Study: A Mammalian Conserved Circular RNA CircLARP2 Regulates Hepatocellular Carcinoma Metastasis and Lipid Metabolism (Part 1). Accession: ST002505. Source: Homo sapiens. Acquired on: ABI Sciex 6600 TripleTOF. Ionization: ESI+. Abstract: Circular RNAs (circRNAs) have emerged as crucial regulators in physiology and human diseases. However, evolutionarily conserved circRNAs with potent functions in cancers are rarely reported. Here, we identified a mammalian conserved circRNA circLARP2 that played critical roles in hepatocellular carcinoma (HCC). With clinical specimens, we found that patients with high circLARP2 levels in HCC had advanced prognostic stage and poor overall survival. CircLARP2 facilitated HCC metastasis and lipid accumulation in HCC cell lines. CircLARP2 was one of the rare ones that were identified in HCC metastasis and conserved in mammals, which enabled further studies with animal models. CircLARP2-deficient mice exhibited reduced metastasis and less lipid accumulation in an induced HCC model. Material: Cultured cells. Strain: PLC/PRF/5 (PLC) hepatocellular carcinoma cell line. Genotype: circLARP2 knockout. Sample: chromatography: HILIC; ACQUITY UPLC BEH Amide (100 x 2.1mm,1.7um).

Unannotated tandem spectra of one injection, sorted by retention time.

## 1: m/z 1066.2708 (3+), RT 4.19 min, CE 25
86.0967, 0.196; 159.0912, 0.312; 214.6145, 0.212; 301.8364, 0.145;
586.3077, 1.000; 587.3091, 0.289; 699.3913, 0.251; 764.4404, 0.134;
770.4175, 0.127; 958.4999, 0.137

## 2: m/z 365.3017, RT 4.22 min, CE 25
80.9482, 0.023; 90.9769, 0.052; 109.1010, 0.013; 185.0414, 0.007;
203.0513, 0.011; 216.9699, 0.008; 220.9339, 0.011; 255.8594, 0.009;
301.8350, 0.006; 365.3017, 1.000

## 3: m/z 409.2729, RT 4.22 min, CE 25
80.9482, 0.189; 90.9770, 0.138; 220.9339, 0.089; 340.2517, 0.258;
368.2464, 1.000; 386.2561, 0.075; 409.2724, 0.121

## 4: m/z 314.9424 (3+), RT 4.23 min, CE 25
90.9771, 0.211; 139.1118, 0.200; 203.1273, 0.903; 250.9002, 0.767;
259.1893, 0.511; 268.9110, 1.000; 273.9160, 0.175; 280.2360, 0.181;
291.9272, 0.123; 298.2441, 0.175

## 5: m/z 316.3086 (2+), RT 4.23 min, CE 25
140.1431, 0.445; 214.9167, 0.182; 232.9276, 0.645; 250.9379, 0.427;
266.8919, 0.273; 270.9057, 0.180; 316.3130, 0.475; 492.4735, 1.000;
493.4753, 0.265; 518.4911, 0.292

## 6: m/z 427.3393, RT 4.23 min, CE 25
90.9771, 0.057; 161.0294, 0.056; 325.2409, 0.110; 381.2667, 1.000;
427.3385, 0.935

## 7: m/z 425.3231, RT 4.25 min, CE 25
80.9480, 0.031; 90.9769, 0.495; 95.0856, 0.033; 220.9339, 0.743;
288.9210, 0.425; 298.8763, 0.051; 384.2211, 0.043; 425.3221, 1.000

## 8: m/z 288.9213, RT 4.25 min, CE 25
90.9769, 1.000; 220.9339, 0.586

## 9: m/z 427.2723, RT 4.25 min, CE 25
90.9770, 0.109; 161.0295, 0.075; 220.9338, 0.060; 325.2409, 0.100;
381.2667, 1.000; 427.2751, 0.260

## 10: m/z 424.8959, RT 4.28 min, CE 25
90.9769, 0.535; 220.9341, 1.000; 288.9212, 0.672; 356.8482, 0.054;
384.2272, 0.048

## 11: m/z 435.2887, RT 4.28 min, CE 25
80.9482, 0.049; 90.9769, 0.126; 220.9339, 0.066; 282.9053, 0.042;
348.2560, 0.126; 366.2673, 0.458; 394.2618, 1.000; 435.2861, 0.075

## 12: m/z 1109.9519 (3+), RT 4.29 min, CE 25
86.0967, 0.175; 159.0913, 0.233; 586.3080, 1.000; 587.3096, 0.234;
699.3914, 0.218; 707.3994, 0.109; 770.4267, 0.128; 958.4961, 0.151;
1057.5758, 0.109; 1058.5804, 0.105

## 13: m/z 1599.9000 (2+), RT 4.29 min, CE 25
175.1180, 0.128; 213.9152, 0.174; 301.2098, 0.165; 301.8258, 0.228;
586.3083, 1.000; 587.3139, 0.335; 668.3678, 0.121; 699.3895, 0.123;
770.4262, 0.114; 871.4870, 0.109

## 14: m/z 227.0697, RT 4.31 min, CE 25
84.9600, 0.227; 90.9769, 1.000; 125.9860, 0.116; 143.9964, 0.166;
158.9638, 0.177; 163.0271, 0.055

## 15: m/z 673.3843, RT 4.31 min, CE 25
90.9768, 0.041; 253.1313, 0.087; 279.1107, 0.071; 301.8311, 0.110;
339.2852, 0.062; 494.3293, 0.089; 514.3490, 0.367; 595.4070, 0.820;
629.3961, 0.068; 673.3833, 1.000

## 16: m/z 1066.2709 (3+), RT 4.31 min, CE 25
86.0968, 0.101; 120.0806, 0.112; 159.0918, 0.306; 586.3076, 1.000;
587.3118, 0.219; 699.3885, 0.234; 871.4627, 0.142; 958.5065, 0.135;
998.2078, 0.140; 1057.5605, 0.103

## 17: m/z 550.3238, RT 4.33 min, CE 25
90.9769, 0.138; 211.1345, 0.056; 216.0248, 0.054; 220.9344, 0.067;
227.0632, 1.000; 256.2628, 0.064; 269.1097, 0.163; 288.9209, 0.127;
324.1776, 0.682; 550.3241, 0.928

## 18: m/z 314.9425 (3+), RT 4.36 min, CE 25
90.9769, 0.190; 139.1115, 0.177; 203.1273, 0.747; 232.8901, 0.134;
250.9000, 0.761; 259.1898, 0.398; 268.9109, 1.000; 280.2335, 0.146;
291.9265, 0.145; 298.2458, 0.171

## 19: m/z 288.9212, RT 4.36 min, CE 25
90.9769, 1.000; 220.9340, 0.591

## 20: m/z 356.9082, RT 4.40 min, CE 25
90.9769, 0.598; 158.9637, 0.043; 220.9339, 1.000; 288.9209, 0.454

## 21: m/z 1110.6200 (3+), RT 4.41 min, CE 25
159.0917, 0.280; 175.1183, 0.118; 586.3098, 1.000; 587.3137, 0.301;
699.3889, 0.224; 700.3910, 0.137; 707.3996, 0.115; 871.4708, 0.129;
958.5047, 0.155; 959.5211, 0.137

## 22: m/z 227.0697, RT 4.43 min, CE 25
84.9600, 0.181; 90.9769, 1.000; 125.9861, 0.092; 143.9965, 0.139;
158.9637, 0.160; 163.0272, 0.045

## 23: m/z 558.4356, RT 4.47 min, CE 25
256.2628, 0.373; 558.4352, 1.000

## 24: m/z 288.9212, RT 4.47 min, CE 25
90.9769, 1.000; 220.9340, 0.536

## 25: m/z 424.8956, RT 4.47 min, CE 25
90.9769, 0.535; 220.9340, 1.000; 288.9212, 0.723

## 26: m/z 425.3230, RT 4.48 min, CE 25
80.9481, 0.019; 90.9769, 0.227; 95.0857, 0.021; 220.9340, 0.369;
288.9210, 0.233; 298.8773, 0.021; 425.3226, 1.000

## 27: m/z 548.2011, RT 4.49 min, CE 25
90.9769, 1.000; 221.9193, 0.142; 329.2424, 0.238; 350.8916, 0.047;
407.1844, 0.094; 475.1721, 0.958; 548.2031, 0.110

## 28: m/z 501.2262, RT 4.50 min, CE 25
90.9767, 0.224; 244.2262, 0.478; 245.2290, 0.444; 283.2626, 0.305;
284.2672, 0.533; 381.1840, 0.550; 381.2972, 0.295; 455.2194, 1.000;
460.2597, 0.256; 465.2476, 0.238

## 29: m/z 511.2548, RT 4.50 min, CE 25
90.9769, 0.050; 97.0264, 0.061; 198.9885, 0.242; 381.2962, 0.150;
391.2122, 0.345; 409.2221, 0.070; 419.2448, 0.058; 432.2388, 0.045;
465.2488, 1.000

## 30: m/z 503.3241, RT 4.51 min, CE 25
90.9767, 0.202; 167.0550, 0.252; 299.0599, 0.503; 323.2255, 0.218;
341.2353, 1.000; 383.1818, 0.236; 397.2603, 0.317; 415.0356, 0.196;
443.2661, 0.542; 457.2168, 0.383

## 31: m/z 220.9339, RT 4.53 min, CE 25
90.9769, 1.000

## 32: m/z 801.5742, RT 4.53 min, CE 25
323.2253, 0.295; 341.2358, 0.965; 359.2460, 0.148; 364.2527, 0.075;
397.2610, 0.375; 415.2709, 0.264; 443.2674, 1.000; 484.2931, 0.084;
663.5243, 0.153; 681.5309, 0.199

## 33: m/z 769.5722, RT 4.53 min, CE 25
90.9768, 0.007; 184.0728, 0.035; 214.9325, 0.006; 301.8230, 0.008;
329.2409, 0.037; 429.2759, 0.012; 463.3190, 0.029; 503.3125, 0.008;
627.4589, 0.010; 769.5726, 1.000

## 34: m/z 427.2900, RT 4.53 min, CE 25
80.9484, 0.041; 90.9769, 0.121; 161.0291, 1.000; 179.0397, 0.048;
220.9340, 0.093; 230.2475, 0.107; 231.2509, 0.129; 341.3057, 0.055;
361.2803, 0.042; 381.2686, 0.055

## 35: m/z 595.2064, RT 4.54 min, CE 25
453.1831, 0.145; 471.1932, 0.191; 481.2148, 0.047; 519.1890, 0.144;
521.1724, 0.064; 527.2192, 1.000; 568.2424, 0.043; 595.2039, 0.124

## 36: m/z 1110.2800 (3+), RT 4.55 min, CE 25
86.0968, 0.178; 159.0917, 0.214; 586.3094, 1.000; 587.3135, 0.172;
671.8767, 0.146; 699.3882, 0.283; 871.4711, 0.122; 958.5067, 0.176;
959.5219, 0.135; 1057.5734, 0.174

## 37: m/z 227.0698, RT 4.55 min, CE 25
84.9600, 0.187; 90.9769, 1.000; 125.9860, 0.093; 143.9966, 0.149;
158.9637, 0.166; 163.0274, 0.048

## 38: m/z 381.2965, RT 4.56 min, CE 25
80.9481, 0.008; 90.9769, 0.006; 381.2966, 1.000

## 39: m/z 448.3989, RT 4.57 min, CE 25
80.9481, 0.290; 90.9768, 1.000; 111.8607, 0.271; 158.9628, 0.334;
164.9190, 0.433; 226.2832, 0.246; 301.8181, 0.939; 380.0059, 0.328

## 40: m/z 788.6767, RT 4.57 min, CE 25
90.9768, 0.123; 184.0726, 1.000; 194.8209, 0.081; 288.9188, 0.090;
301.8191, 0.143; 340.8783, 0.090; 341.3042, 0.096; 627.6103, 0.074

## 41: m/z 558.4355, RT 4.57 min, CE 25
256.2629, 0.366; 499.3153, 0.025; 558.4358, 1.000

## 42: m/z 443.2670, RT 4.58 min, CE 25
90.9769, 0.064; 323.2249, 0.257; 341.2356, 1.000; 359.2459, 0.186;
364.2512, 0.119; 383.2828, 0.045; 397.2613, 0.166; 443.2661, 0.207

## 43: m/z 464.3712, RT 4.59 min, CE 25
86.0966, 0.360; 90.9767, 0.832; 124.9997, 0.564; 184.0726, 0.532;
198.9889, 0.810; 220.9330, 0.244; 282.9054, 0.333; 363.7896, 0.400;
381.7991, 1.000; 391.2122, 0.727

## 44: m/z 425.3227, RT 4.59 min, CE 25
90.9769, 0.019; 220.9340, 0.030; 288.9212, 0.017; 425.3222, 1.000

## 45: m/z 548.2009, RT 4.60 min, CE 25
90.9769, 1.000; 220.9341, 0.042; 221.9195, 0.161; 262.9226, 0.044;
282.9031, 0.042; 329.2422, 0.192; 350.8914, 0.056; 407.1836, 0.095;
475.1721, 0.909; 548.2012, 0.117

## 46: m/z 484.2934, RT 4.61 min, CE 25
90.9769, 0.047; 323.2246, 0.272; 341.2355, 1.000; 359.2458, 0.204;
364.2510, 0.105; 383.2814, 0.045; 397.2613, 0.347; 443.2671, 0.604

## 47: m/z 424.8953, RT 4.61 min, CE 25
90.9770, 0.637; 220.9340, 1.000; 288.9219, 0.714

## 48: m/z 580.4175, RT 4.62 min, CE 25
80.9482, 0.009; 90.9769, 0.027; 95.0858, 0.009; 376.9004, 0.013;
460.2092, 0.011; 466.2487, 0.013; 504.2155, 0.011; 519.2842, 0.011;
534.2435, 0.009; 580.4175, 1.000

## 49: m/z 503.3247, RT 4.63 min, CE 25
90.9770, 0.366; 167.0554, 0.469; 220.9344, 0.199; 299.0611, 1.000;
341.2355, 0.603; 344.9763, 0.205; 350.8925, 0.226; 397.2615, 0.219;
415.0365, 0.223; 443.2675, 0.470

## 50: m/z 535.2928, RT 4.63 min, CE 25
90.9769, 0.163; 241.0009, 0.176; 262.9216, 0.317; 268.9594, 0.111;
330.8449, 0.292; 335.1158, 0.934; 353.1263, 1.000; 376.1426, 0.120;
413.2649, 0.735; 475.2362, 0.259

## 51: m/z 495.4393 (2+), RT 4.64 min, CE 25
85.1015, 0.076; 95.0858, 0.133; 109.1011, 0.108; 183.1751, 0.109;
318.7917, 0.144; 336.8012, 0.221; 383.1381, 0.131; 436.8925, 0.073;
439.2026, 0.345; 495.4407, 1.000

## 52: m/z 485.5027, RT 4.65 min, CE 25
228.2316, 0.042; 256.2627, 1.000; 485.5030, 0.242

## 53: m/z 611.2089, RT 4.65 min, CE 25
90.9770, 0.055; 301.1407, 0.095; 355.0688, 0.065; 356.0706, 0.085;
413.2652, 1.000

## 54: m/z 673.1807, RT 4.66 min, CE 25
282.9046, 0.081; 301.1400, 0.110; 413.2652, 1.000

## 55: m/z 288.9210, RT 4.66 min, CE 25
90.9769, 1.000; 220.9340, 0.591

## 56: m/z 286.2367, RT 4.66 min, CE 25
80.9483, 0.070; 141.1271, 0.192; 155.1430, 0.101; 205.1945, 0.078;
215.1802, 0.095; 223.2057, 0.138; 226.1790, 0.063; 233.1898, 0.151;
251.1998, 1.000; 269.2106, 0.781

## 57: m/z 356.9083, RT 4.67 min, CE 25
90.9769, 0.630; 220.9339, 1.000; 288.9212, 0.452

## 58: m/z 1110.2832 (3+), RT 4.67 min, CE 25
86.0968, 0.161; 159.0914, 0.218; 586.3085, 1.000; 587.3101, 0.204;
699.3928, 0.230; 770.4295, 0.111; 871.4722, 0.142; 958.5140, 0.177;
959.5101, 0.095; 1057.5718, 0.153

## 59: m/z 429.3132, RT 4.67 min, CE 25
95.1117, 0.249; 299.7468, 0.266; 301.8354, 0.444; 326.3046, 0.538;
429.3143, 1.000

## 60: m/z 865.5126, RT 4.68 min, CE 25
222.9910, 0.104; 241.0016, 0.124; 335.1158, 0.854; 353.1263, 1.000;
358.1319, 0.112; 363.1110, 0.137; 381.1215, 0.110; 475.2357, 0.650;
493.2464, 0.174; 516.2622, 0.131

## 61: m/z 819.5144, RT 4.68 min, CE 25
184.0728, 0.273; 191.9251, 0.075; 216.7999, 0.097; 413.2655, 0.372;
414.2697, 0.104; 429.2393, 1.000

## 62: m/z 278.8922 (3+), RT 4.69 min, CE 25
80.9482, 0.049; 149.0230, 1.000; 167.0336, 0.182

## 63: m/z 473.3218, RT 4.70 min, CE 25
80.9482, 0.097; 90.9770, 0.227; 172.1149, 0.137; 205.9855, 0.260;
301.1400, 0.120; 301.8380, 0.130; 355.8703, 0.235; 361.1920, 0.315;
413.2652, 1.000; 417.2550, 0.182

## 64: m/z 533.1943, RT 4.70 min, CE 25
90.9769, 0.054; 301.1398, 0.093; 413.2652, 1.000

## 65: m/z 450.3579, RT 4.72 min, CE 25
80.9483, 1.000; 90.9771, 0.644; 149.0233, 0.449; 167.0331, 0.226;
214.8607, 0.336; 301.8367, 0.293; 324.8923, 0.349; 336.8020, 0.224;
382.8534, 0.250; 450.3618, 0.449

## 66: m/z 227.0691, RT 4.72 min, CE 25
84.9600, 0.196; 90.9769, 1.000; 125.9861, 0.087; 143.9965, 0.156;
158.9637, 0.164; 163.0274, 0.049

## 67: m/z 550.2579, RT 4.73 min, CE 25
90.9770, 0.254; 221.9602, 1.000; 235.0054, 0.264; 239.9710, 0.883;
253.0149, 0.406; 262.9865, 0.229; 266.9579, 0.404; 283.9608, 0.322;
326.0075, 0.223; 413.2659, 0.209

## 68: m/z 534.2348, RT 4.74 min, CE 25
90.9771, 0.199; 105.0336, 0.170; 224.9691, 0.108; 242.9794, 0.223;
262.9217, 0.239; 268.9585, 0.823; 286.9690, 0.522; 309.9842, 0.129;
381.0819, 0.251; 414.2685, 1.000

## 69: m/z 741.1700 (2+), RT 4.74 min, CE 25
90.9769, 0.452; 214.5229, 0.090; 220.9342, 0.203; 282.9044, 0.715;
300.9155, 0.218; 350.8916, 1.000; 413.2655, 0.857; 467.4065, 0.148;
495.4380, 0.067; 523.4743, 0.154

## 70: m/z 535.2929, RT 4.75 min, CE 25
90.9768, 0.118; 222.9910, 0.096; 241.0013, 0.151; 262.9217, 0.166;
335.1158, 0.812; 353.1262, 1.000; 358.1313, 0.119; 413.2653, 0.634;
415.2700, 0.097; 475.2351, 0.252

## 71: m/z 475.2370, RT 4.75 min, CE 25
84.9118, 0.136; 90.9770, 0.153; 222.9910, 0.227; 241.0010, 0.340;
288.9205, 0.067; 309.1369, 0.089; 335.1159, 0.896; 353.1260, 1.000;
358.1304, 0.155; 376.1444, 0.085

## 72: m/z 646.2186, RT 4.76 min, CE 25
214.9175, 0.220; 232.9277, 0.889; 250.9380, 0.514; 324.9552, 0.468;
334.9386, 0.193; 352.9464, 0.285; 447.0632, 0.473; 465.0738, 1.000;
605.1938, 0.848; 623.2045, 0.215

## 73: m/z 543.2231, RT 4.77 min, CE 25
301.1403, 0.103; 413.2651, 1.000

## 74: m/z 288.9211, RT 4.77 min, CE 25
90.9769, 1.000; 220.9340, 0.607

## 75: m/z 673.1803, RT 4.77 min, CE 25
282.9049, 0.073; 301.1401, 0.118; 413.2653, 1.000

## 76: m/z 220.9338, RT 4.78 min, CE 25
90.9769, 1.000

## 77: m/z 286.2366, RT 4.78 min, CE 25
80.9482, 0.065; 95.0859, 0.063; 141.1270, 0.177; 155.1426, 0.114;
205.1947, 0.094; 215.1792, 0.078; 223.2052, 0.129; 233.1896, 0.152;
251.2000, 1.000; 269.2106, 0.779

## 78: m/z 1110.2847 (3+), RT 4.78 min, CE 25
86.0968, 0.140; 159.0917, 0.240; 586.3082, 1.000; 587.3090, 0.250;
699.3918, 0.259; 707.3986, 0.103; 770.4284, 0.132; 871.4907, 0.101;
958.5092, 0.179; 1057.5847, 0.145

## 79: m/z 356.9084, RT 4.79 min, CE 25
90.9769, 0.651; 158.9632, 0.057; 220.9339, 1.000; 288.9212, 0.426

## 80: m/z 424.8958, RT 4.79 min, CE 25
90.9769, 0.487; 220.9339, 1.000; 288.9211, 0.704

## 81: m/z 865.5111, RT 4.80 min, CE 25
222.9909, 0.094; 241.0021, 0.144; 335.1155, 0.772; 353.1264, 1.000;
358.1301, 0.127; 363.1119, 0.140; 381.1221, 0.085; 475.2360, 0.665;
493.2459, 0.161; 516.2609, 0.118

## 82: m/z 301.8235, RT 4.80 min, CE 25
127.0753, 0.407; 172.0079, 0.391; 189.0156, 1.000; 190.0185, 0.681;
218.9476, 0.611; 236.9586, 0.522; 240.2319, 0.319; 256.2639, 0.364;
267.1936, 0.722; 284.2924, 0.492

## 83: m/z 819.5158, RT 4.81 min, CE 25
90.9770, 0.282; 184.0727, 0.622; 220.9341, 0.181; 225.8634, 0.155;
301.8243, 0.265; 398.1216, 0.171; 413.2651, 0.485; 414.2744, 0.182;
429.2414, 1.000; 429.2991, 0.175

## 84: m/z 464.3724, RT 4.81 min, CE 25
80.9481, 0.307; 90.9767, 0.833; 184.0726, 0.312; 215.8280, 0.327;
220.9342, 0.346; 282.9040, 0.484; 328.8846, 0.228; 363.7885, 0.697;
381.7995, 1.000; 382.8012, 0.226

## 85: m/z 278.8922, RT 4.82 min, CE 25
80.9482, 0.191; 149.0230, 1.000; 167.0336, 0.101

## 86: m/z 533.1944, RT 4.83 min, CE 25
80.9483, 0.062; 90.9768, 0.193; 220.9339, 0.116; 282.9057, 0.075;
288.9210, 0.060; 301.1400, 0.115; 301.8294, 0.043; 324.8901, 0.040;
350.8905, 0.067; 413.2655, 1.000

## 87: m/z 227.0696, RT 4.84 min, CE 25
84.9600, 0.163; 90.9769, 1.000; 125.9862, 0.079; 143.9965, 0.124;
158.9637, 0.165; 163.0273, 0.045

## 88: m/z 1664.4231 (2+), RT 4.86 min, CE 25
156.8937, 0.133; 229.9121, 0.138; 243.2084, 0.137; 271.2522, 0.154;
301.8283, 0.440; 356.1978, 0.139; 460.3221, 0.139; 586.3112, 1.000;
587.3144, 0.194; 2248.8418, 0.170

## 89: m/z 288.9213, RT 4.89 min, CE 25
90.9769, 1.000; 220.9340, 0.584

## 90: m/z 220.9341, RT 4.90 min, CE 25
90.9769, 1.000

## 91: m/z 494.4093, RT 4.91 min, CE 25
90.9770, 0.044; 155.0099, 0.044; 220.9335, 0.056; 322.3460, 1.000;
340.3567, 0.536; 420.3231, 0.093; 449.3520, 0.222; 476.3490, 0.368

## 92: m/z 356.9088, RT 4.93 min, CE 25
90.9770, 0.611; 158.9640, 0.040; 220.9341, 1.000; 288.9213, 0.467

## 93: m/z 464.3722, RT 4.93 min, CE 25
80.9480, 0.206; 90.9770, 1.000; 171.1375, 0.226; 184.0728, 0.209;
220.9333, 0.255; 232.9264, 0.162; 246.9456, 0.159; 282.9041, 0.365;
363.7883, 0.284; 381.7980, 0.364

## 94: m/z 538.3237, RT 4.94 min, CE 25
90.9770, 0.019; 104.1071, 0.382; 167.9793, 0.291; 184.0728, 0.044;
220.9343, 0.017; 288.9209, 0.018; 301.0592, 0.019; 477.2700, 0.070;
495.2811, 0.063; 538.3252, 1.000

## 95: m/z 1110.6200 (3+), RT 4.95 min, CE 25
86.0967, 0.222; 159.0914, 0.328; 214.5762, 0.156; 301.8253, 0.197;
586.3079, 1.000; 587.3090, 0.361; 699.3904, 0.256; 700.3936, 0.193;
958.5081, 0.187; 1058.5668, 0.155

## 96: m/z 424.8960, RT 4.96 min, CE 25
90.9770, 0.499; 96.9216, 0.041; 220.9341, 1.000; 288.9212, 0.702;
356.8474, 0.047

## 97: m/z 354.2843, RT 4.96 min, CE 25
80.9482, 0.043; 87.0441, 0.049; 90.9771, 0.153; 103.0755, 1.000;
119.0700, 0.044; 175.1320, 0.054; 285.0082, 0.041

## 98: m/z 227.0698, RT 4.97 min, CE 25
84.9601, 0.211; 90.9769, 1.000; 125.9861, 0.091; 143.9966, 0.157;
158.9637, 0.159; 163.0276, 0.057

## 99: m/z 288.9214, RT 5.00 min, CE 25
90.9769, 1.000; 220.9340, 0.596

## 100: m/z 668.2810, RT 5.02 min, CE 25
167.9792, 0.197; 229.9503, 0.227; 247.9604, 0.413; 297.9369, 0.259;
538.3231, 1.000; 554.2882, 0.138; 579.2332, 0.088; 600.2952, 0.082;
622.2779, 0.093; 668.2786, 0.330
